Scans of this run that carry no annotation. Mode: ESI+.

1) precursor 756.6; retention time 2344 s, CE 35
# mz | Int.
500.4 | 1000
496.3 | 643
601.1 | 589
478.4 | 274
571.4 | 204
599.7 | 147
593.8 | 84
453.3 | 69

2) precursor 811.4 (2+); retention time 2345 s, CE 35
# mz | Int.
736.7 | 1000
680.2 | 513
737.6 | 280
788.5 | 265
1165.5 | 198
666.2 | 184
680.9 | 156
793.6 | 118
1164.5 | 112
723.2 | 107
1222.5 | 85
1066.5 | 69
1065.5 | 61
1221.5 | 57
727.8 | 49
722.6 | 47
1166.6 | 42

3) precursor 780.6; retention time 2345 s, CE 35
# mz | Int.
720.4 | 1000
500.3 | 287
518.4 | 226
582.1 | 168
697.7 | 140
762.1 | 129
394.2 | 125
681.9 | 120
639.2 | 110
619.0 | 105
596.7 | 105
502.1 | 97
479.3 | 81
597.5 | 80
721.5 | 78
501.1 | 69
621.1 | 58
391.2 | 47
595.8 | 47
463.3 | 41

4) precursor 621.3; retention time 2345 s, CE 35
# mz | Int.
561.3 | 1000
593.3 | 281
589.2 | 105
533.2 | 46
562.3 | 42

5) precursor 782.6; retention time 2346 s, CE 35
# mz | Int.
502.3 | 1000
723.5 | 480
607.2 | 476
699.5 | 446
385.3 | 433
503.6 | 422
309.4 | 420
382.8 | 403
577.8 | 374
642.4 | 321
522.2 | 313
500.3 | 308
553.9 | 297
313.3 | 272
644.5 | 269
670.6 | 241
610.4 | 226
504.4 | 226
520.3 | 217
317.3 | 206
466.6 | 204
358.1 | 196
364.5 | 195
598.3 | 180
722.1 | 173
637.3 | 151
312.3 | 122
470.1 | 115

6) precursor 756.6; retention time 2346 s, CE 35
# mz | Int.
500.3 | 1000
600.6 | 881
478.4 | 442
599.9 | 331
496.3 | 328
494.2 | 170
615.2 | 135
502.3 | 124
573.0 | 119
601.2 | 109

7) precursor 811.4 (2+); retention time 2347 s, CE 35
# mz | Int.
736.9 | 1000
680.4 | 530
788.5 | 169
1165.6 | 113
666.2 | 103
722.8 | 99
793.6 | 95
1164.6 | 69
1222.6 | 58
1066.4 | 49
1166.6 | 48

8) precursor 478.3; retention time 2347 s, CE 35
# mz | Int.
337.3 | 1000

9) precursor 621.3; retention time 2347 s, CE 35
# mz | Int.
561.3 | 1000
593.3 | 273
589.2 | 98
562.3 | 58
533.2 | 44

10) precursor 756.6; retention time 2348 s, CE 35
# mz | Int.
496.2 | 1000
500.3 | 511
600.0 | 257
478.5 | 229
710.0 | 173
431.4 | 121
573.7 | 99
664.2 | 73
455.4 | 66

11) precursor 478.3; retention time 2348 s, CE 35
# mz | Int.
337.3 | 1000

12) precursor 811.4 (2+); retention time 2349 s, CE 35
# mz | Int.
736.8 | 1000
680.2 | 510
737.4 | 310
1165.5 | 179
788.3 | 166
666.2 | 148
722.8 | 137
681.0 | 135
793.6 | 131
1066.5 | 80
727.8 | 76
1164.5 | 71
1222.5 | 60
1166.6 | 53
789.0 | 47
666.9 | 44
728.6 | 42

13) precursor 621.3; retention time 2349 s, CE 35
# mz | Int.
561.3 | 1000
593.3 | 315
589.3 | 102
562.2 | 69
533.3 | 59

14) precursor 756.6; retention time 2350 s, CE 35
# mz | Int.
496.4 | 1000
500.3 | 553
478.0 | 241
479.4 | 141
601.7 | 138
710.3 | 59

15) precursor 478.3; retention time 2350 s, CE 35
# mz | Int.
337.3 | 1000
460.1 | 43

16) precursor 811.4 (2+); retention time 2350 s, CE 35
# mz | Int.
736.9 | 1000
680.2 | 394
1165.5 | 146
680.9 | 142
723.0 | 130
666.3 | 114
788.3 | 103
1164.5 | 93
793.6 | 78
788.9 | 72
728.1 | 66
1066.5 | 54
1166.6 | 53
1222.7 | 49

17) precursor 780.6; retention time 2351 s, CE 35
# mz | Int.
558.9 | 1000
764.7 | 881
639.7 | 819
502.5 | 687
500.4 | 571
721.2 | 479
762.4 | 394
697.6 | 355
709.4 | 337
501.3 | 297
603.9 | 287
520.5 | 276
478.3 | 232
455.4 | 207
518.8 | 193
464.2 | 142
454.5 | 131
748.0 | 124
745.2 | 124
720.0 | 121
518.0 | 87
597.3 | 61

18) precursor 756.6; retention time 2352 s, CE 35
# mz | Int.
496.3 | 1000
478.3 | 485
609.6 | 269
600.5 | 243
736.5 | 235
500.4 | 193
317.4 | 166
573.2 | 150
738.1 | 135
599.4 | 112
387.5 | 109
710.2 | 65
261.4 | 49
518.5 | 49

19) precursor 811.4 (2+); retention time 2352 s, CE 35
# mz | Int.
736.7 | 1000
680.2 | 511
737.5 | 289
680.9 | 197
1165.6 | 196
788.4 | 191
666.2 | 163
722.8 | 161
1164.5 | 95
789.0 | 81
1222.6 | 74
727.8 | 70
793.8 | 68
1066.4 | 65
793.1 | 56
1065.4 | 52
1221.7 | 47
995.5 | 46
666.9 | 42

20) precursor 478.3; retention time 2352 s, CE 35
# mz | Int.
337.3 | 1000

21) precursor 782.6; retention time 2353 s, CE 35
# mz | Int.
554.1 | 1000
610.4 | 959
502.3 | 943
520.2 | 729
641.5 | 717
501.4 | 568
500.6 | 539
504.3 | 441
385.3 | 413
671.1 | 405
702.2 | 377
736.1 | 336
553.2 | 334
665.3 | 328
625.4 | 327
703.4 | 309
518.5 | 271
597.4 | 267
481.8 | 242
313.2 | 235
544.4 | 233
525.3 | 193
620.3 | 188
455.1 | 171
505.5 | 171
764.5 | 140
682.4 | 133
327.3 | 114

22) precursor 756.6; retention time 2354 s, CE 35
# mz | Int.
496.3 | 1000
500.5 | 494
600.6 | 483
478.3 | 450
709.9 | 138
601.6 | 111
609.3 | 103
615.5 | 98
614.6 | 91
317.6 | 74
610.7 | 67
476.0 | 60
604.4 | 51
318.5 | 41

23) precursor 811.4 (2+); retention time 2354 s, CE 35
# mz | Int.
736.8 | 1000
680.2 | 496
788.5 | 240
737.5 | 214
680.9 | 192
1165.6 | 178
722.9 | 155
666.5 | 127
728.0 | 98
1164.7 | 98
793.6 | 87
1222.6 | 85
1066.5 | 80
1166.6 | 62
1221.8 | 56
794.5 | 47
1065.5 | 44

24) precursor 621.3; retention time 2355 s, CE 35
# mz | Int.
561.2 | 1000
593.2 | 251
589.2 | 94
562.2 | 52
533.4 | 40

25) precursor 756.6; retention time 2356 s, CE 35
# mz | Int.
500.5 | 1000
496.2 | 463
478.5 | 457
518.0 | 373
723.7 | 241
614.9 | 146
599.2 | 102
616.7 | 98
600.6 | 95

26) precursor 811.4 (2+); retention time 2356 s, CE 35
# mz | Int.
736.8 | 1000
680.4 | 594
737.5 | 381
788.5 | 244
1165.6 | 235
666.5 | 188
793.5 | 121
722.6 | 107
1222.6 | 83
727.9 | 81
1066.5 | 78
1164.4 | 74
1166.6 | 65
995.4 | 57
723.4 | 55
1065.4 | 47

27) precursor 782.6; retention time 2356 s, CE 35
# mz | Int.
502.4 | 1000
764.3 | 990
641.6 | 720
385.4 | 667
504.2 | 493
597.5 | 444
640.1 | 419
610.3 | 392
503.4 | 296
356.8 | 288
500.2 | 248
523.1 | 247
517.8 | 232
701.2 | 219
522.3 | 215
501.4 | 212
707.9 | 179
521.7 | 176
735.9 | 176
626.2 | 176
408.2 | 175
609.5 | 165
248.3 | 155
620.6 | 124
572.7 | 121
351.3 | 111
478.4 | 97
309.2 | 96

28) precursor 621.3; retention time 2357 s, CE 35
# mz | Int.
561.2 | 1000
593.2 | 312
589.3 | 111
562.3 | 84
533.3 | 50

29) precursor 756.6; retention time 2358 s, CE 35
# mz | Int.
496.5 | 1000
500.3 | 751
478.5 | 299
601.0 | 292
737.5 | 256
502.6 | 234
573.2 | 188
599.5 | 134
620.1 | 103
615.3 | 61

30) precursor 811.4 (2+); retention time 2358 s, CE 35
# mz | Int.
736.7 | 1000
680.1 | 521
737.4 | 184
788.2 | 177
680.9 | 144
1165.5 | 137
666.2 | 135
723.1 | 127
1164.5 | 126
789.1 | 64
1066.5 | 62
1065.5 | 60
1222.6 | 59
793.2 | 51
722.4 | 48
1221.5 | 42

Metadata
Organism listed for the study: Spinacia oleracea
MS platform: LTQ-FT (Thermo Fisher Scientific)
Sample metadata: organism: Spinacia oleracea; cultivar: Wasesaradaakari; tissue: leaf
Data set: Comparison of leaf metabolites among spinach varieties
Repository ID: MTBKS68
